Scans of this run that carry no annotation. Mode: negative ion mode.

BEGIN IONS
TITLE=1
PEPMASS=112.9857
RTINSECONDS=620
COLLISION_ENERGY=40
68.996 100
END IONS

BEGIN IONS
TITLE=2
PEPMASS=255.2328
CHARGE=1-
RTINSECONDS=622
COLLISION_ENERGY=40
77.947 1
83.929 1
87.875 1
119.025 1
162.000 1
163.174 1
255.233 100
END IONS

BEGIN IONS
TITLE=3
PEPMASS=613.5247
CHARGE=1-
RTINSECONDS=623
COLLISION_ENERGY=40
281.249 100
END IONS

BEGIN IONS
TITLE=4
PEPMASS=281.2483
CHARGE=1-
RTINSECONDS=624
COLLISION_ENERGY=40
70.313 1
281.249 100
END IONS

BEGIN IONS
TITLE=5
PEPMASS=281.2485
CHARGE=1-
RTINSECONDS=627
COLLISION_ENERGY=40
70.313 1
281.249 100
END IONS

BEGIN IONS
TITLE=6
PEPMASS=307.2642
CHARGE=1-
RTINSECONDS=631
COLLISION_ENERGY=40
52.965 1
80.069 1
168.839 1
307.264 100
END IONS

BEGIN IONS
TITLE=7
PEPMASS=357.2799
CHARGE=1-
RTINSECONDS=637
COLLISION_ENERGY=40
59.014 5
61.070 4
64.946 4
80.973 4
129.020 4
130.933 4
185.845 4
214.813 5
245.267 4
250.216 5
313.291 7
357.280 100
END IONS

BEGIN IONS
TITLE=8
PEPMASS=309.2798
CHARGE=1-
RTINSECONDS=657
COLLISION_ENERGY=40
296.131 1
309.280 100
END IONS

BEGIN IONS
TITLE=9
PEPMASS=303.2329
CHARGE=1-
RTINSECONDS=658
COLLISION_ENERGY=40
59.014 6
139.072 5
143.931 6
193.989 6
194.872 7
259.244 6
299.697 6
303.233 100
END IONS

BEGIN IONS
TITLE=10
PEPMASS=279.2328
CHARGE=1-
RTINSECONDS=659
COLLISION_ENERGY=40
50.354 2
50.796 1
56.757 2
59.175 1
64.293 1
65.556 1
75.890 2
76.436 1
77.137 2
78.380 1
110.725 2
110.815 2
122.252 2
123.175 2
239.980 2
279.233 100
END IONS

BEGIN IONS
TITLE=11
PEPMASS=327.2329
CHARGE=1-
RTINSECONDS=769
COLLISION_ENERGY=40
53.018 32
75.929 28
143.092 31
175.990 31
207.912 27
210.171 30
252.104 39
283.243 89
301.100 31
327.234 100
END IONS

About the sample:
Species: Homo sapiens
Acquired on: Thermo Q Exactive HF-X Orbitrap
Preparation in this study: Cells extracted with methanol:acetonitrile:water (2:2:1), dried, reconstituted in 50% methanol; UPLC BEH C18, positive and negative ESI, Q Exactive HF-X, full scan 70-1050 m/z with data-dependent MS/MS.
Method: reversed phase C18, negative mode
Treatment: beta-glucan plus physiologic carbon sources
Material: monocytes (cultured cells)
Run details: chromatography: Reversed phase; ACQUITY UPLC BEH C18 (100 x 2.1mm,1.7um); sample source: Cultured cells
Data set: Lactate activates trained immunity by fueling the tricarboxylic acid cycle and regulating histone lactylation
